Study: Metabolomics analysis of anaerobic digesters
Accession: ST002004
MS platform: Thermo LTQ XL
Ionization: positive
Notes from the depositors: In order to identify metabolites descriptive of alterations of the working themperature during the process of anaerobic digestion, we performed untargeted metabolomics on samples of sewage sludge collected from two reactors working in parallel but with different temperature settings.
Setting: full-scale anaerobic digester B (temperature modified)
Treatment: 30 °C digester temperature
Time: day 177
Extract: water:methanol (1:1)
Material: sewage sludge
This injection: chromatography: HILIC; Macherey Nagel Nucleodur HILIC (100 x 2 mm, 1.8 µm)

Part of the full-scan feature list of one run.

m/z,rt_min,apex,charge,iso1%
252.083,2.98,8.5e3,-,-
88.075,3.01,2.3e5,-,-
553.209,3.01,1.3e4,-,-
252.129,3.01,1.2e4,-,-
118.086,3.01,1.1e4,-,-
137.058,3.01,7.5e3,-,-
252.087,3.02,1.1e4,-,-
123.092,3.02,9.2e3,-,-
287.116,3.04,2.8e4,-,-
252.092,3.04,8.7e3,-,-
137.042,3.05,1.1e4,-,-
64.015,3.07,2.4e5,-,-
151.096,3.07,1.4e4,-,-
308.095,3.12,8.3e3,-,-
79.989,3.13,3.6e5,-,-
60.044,3.13,3.0e5,-,-
268.231,3.13,7.6e3,-,-
64.015,3.15,3.2e5,-,-
88.075,3.15,2.6e5,-,-
69.044,3.15,1.9e5,-,-
283.175,3.15,2.1e4,1,17
60.044,3.16,2.6e5,1,2
287.116,3.18,3.6e4,-,-
269.101,3.18,3.6e4,-,-
175.001,3.19,2.2e4,-,-
273.084,3.19,9.6e3,-,-
268.110,3.22,2.9e4,-,-
111.066,3.22,1.6e4,-,-
269.107,3.24,3.0e5,1,3
59.060,3.24,1.7e5,-,-
300.201,3.24,4.7e4,-,-
268.108,3.24,3.4e4,-,-
268.094,3.24,1.1e4,-,-
454.349,3.24,9.1e3,-,-
268.091,3.25,1.2e4,-,-
137.058,3.25,9.9e3,-,-
459.350,3.25,8.3e3,-,-
475.324,3.25,8.2e3,-,-
81.044,3.25,7.8e3,-,-
252.104,3.27,4.4e4,-,-
83.060,3.27,2.7e4,-,-
268.118,3.27,1.3e4,-,-
266.088,3.27,1.2e4,-,-
286.118,3.27,1.0e4,-,-
88.075,3.29,3.0e5,-,-
69.044,3.29,2.7e5,-,-
60.044,3.30,2.9e5,-,-
268.096,3.32,3.2e4,-,-
166.974,3.33,9.8e3,-,-
242.284,3.33,9.5e3,-,-
321.130,3.33,7.5e3,-,-
287.116,3.35,4.3e4,1,18
268.112,3.36,2.1e4,-,-
138.042,3.36,1.7e4,-,-
270.107,3.36,1.4e4,-,-
157.994,3.36,7.7e3,-,-
64.015,3.41,3.7e5,-,-
60.044,3.41,3.1e5,-,-
59.060,3.41,2.0e5,-,-
81.988,3.41,2.3e4,-,-
207.159,3.41,1.6e4,-,-
468.389,3.41,1.2e4,-,-
105.042,3.41,1.1e4,-,-
96.921,3.41,1.0e4,-,-
512.414,3.41,9.9e3,-,-
171.043,3.41,9.1e3,-,-
217.154,3.41,8.1e3,-,-
254.112,3.42,1.4e4,-,-
404.142,3.42,9.4e3,-,-
328.321,3.42,7.8e3,-,-
287.117,3.44,4.2e4,-,-
164.110,3.46,1.0e5,-,-
231.170,3.47,1.9e4,-,-
268.115,3.47,9.3e3,-,-
143.081,3.47,8.1e3,-,-
252.121,3.49,8.1e3,-,-
224.114,3.50,1.1e4,-,-
118.086,3.52,9.7e3,-,-
137.043,3.55,1.5e4,-,-
252.104,3.55,1.4e4,-,-
159.043,3.59,1.4e5,-,-
163.017,3.59,3.1e4,-,-
272.100,3.61,2.0e4,-,-
112.050,3.61,9.1e3,-,-
64.015,3.62,3.5e5,-,-
69.044,3.62,3.3e5,1,2
59.060,3.62,1.6e5,-,-
546.399,3.62,1.0e4,-,-
291.048,3.64,1.2e4,-,-
81.044,3.66,9.8e3,-,-
137.058,3.66,8.5e3,-,-
59.060,3.70,1.6e5,-,-
203.139,3.70,1.5e4,-,-
118.086,3.70,1.1e4,-,-
60.044,3.73,3.3e5,1,1
88.075,3.73,3.2e5,-,-
142.016,3.75,8.3e4,-,-
141.033,3.75,9.4e3,-,-
225.054,3.80,6.1e4,-,-
114.091,3.80,1.1e4,-,-
203.139,3.80,1.1e4,-,-
227.127,3.80,7.7e3,-,-
60.044,3.81,3.1e5,-,-
182.948,3.81,1.2e4,-,-
268.098,3.83,1.6e4,-,-
64.015,3.84,2.8e5,1,2
74.096,3.84,4.8e4,-,-
199.038,3.84,1.3e4,-,-
136.059,3.86,1.2e4,-,-
159.043,3.87,1.5e5,-,-
179.972,3.89,1.5e4,-,-
252.104,3.89,1.4e4,-,-
105.042,3.89,8.8e3,-,-
137.058,3.89,8.1e3,-,-
287.116,3.94,4.1e4,-,-
88.075,3.95,3.6e5,-,-
81.988,3.95,2.2e4,-,-
60.044,3.97,2.5e5,-,-
111.066,3.97,2.8e4,-,-
69.044,3.98,2.6e5,-,-
253.093,3.98,3.7e4,-,-
283.026,3.98,1.1e4,-,-
279.158,3.98,9.3e3,-,-
166.097,3.98,8.2e3,-,-
60.044,4.00,3.3e5,-,-
269.080,4.00,1.1e4,-,-
99.055,4.00,9.6e3,-,-
88.075,4.01,3.3e5,-,-
59.060,4.01,1.6e5,-,-
138.042,4.01,9.8e3,-,-
326.047,4.03,1.0e4,-,-
126.066,4.04,4.0e4,-,-
252.113,4.09,8.1e3,-,-
59.060,4.12,1.9e5,-,-
89.079,4.12,8.2e3,-,-
64.015,4.14,3.3e5,-,-
168.122,4.14,7.5e3,-,-
88.075,4.17,3.6e5,-,-
114.091,4.17,8.7e3,-,-
131.081,4.17,7.7e3,-,-
64.015,4.20,2.4e5,-,-
203.139,4.20,8.8e3,-,-
112.050,4.20,8.0e3,-,-
69.044,4.22,2.8e5,-,-
113.045,4.22,8.6e3,-,-
99.055,4.25,9.0e3,-,-
136.064,4.29,7.9e3,-,-
159.043,4.31,1.5e5,-,-
112.050,4.31,1.2e4,-,-
137.042,4.31,9.0e3,-,-
311.221,4.32,1.3e4,-,-
111.066,4.34,3.6e4,-,-
377.145,4.34,3.5e4,1,19
59.060,4.36,1.8e5,-,-
126.066,4.36,1.0e5,-,-
344.228,4.36,4.4e4,1,18
179.972,4.36,1.5e4,-,-
199.180,4.36,1.5e4,-,-
309.205,4.36,1.4e4,-,-
303.956,4.36,1.1e4,-,-
251.069,4.36,8.7e3,-,-
408.369,4.36,8.0e3,-,-
546.399,4.36,7.7e3,-,-
171.149,4.37,5.1e4,-,-
268.098,4.37,1.0e4,-,-
172.133,4.37,7.6e3,-,-
70.048,4.39,9.2e3,-,-
83.060,4.45,2.4e4,-,-
295.226,4.45,1.2e4,-,-
60.044,4.53,3.4e5,-,-
399.260,4.53,1.7e4,-,-
226.180,4.53,1.4e4,-,-
293.211,4.53,1.0e4,-,-
358.367,4.53,1.0e4,-,-
73.039,4.53,9.3e3,-,-
64.015,4.54,3.6e5,-,-
88.075,4.54,3.4e5,-,-
300.053,4.54,1.8e4,-,-
230.175,4.54,1.1e4,-,-
96.921,4.54,1.1e4,-,-
452.394,4.54,8.3e3,-,-
139.050,4.54,7.8e3,-,-
320.982,4.54,7.5e3,-,-
88.075,4.57,3.6e5,-,-
126.066,4.57,1.8e5,-,-
244.190,4.57,4.6e4,-,-
268.096,4.61,1.3e4,-,-
59.060,4.62,1.7e5,-,-
213.054,4.62,1.3e4,-,-
288.119,4.64,8.1e3,-,-
139.049,4.65,1.1e4,-,-
243.116,4.67,1.0e4,-,-
187.144,4.67,9.9e3,-,-
206.025,4.67,7.9e3,-,-
88.075,4.68,3.7e5,1,3
60.044,4.68,3.4e5,-,-
69.044,4.68,2.9e5,-,-
287.117,4.68,5.2e4,-,-
64.015,4.70,3.9e5,1,2
164.110,4.70,1.3e5,-,-
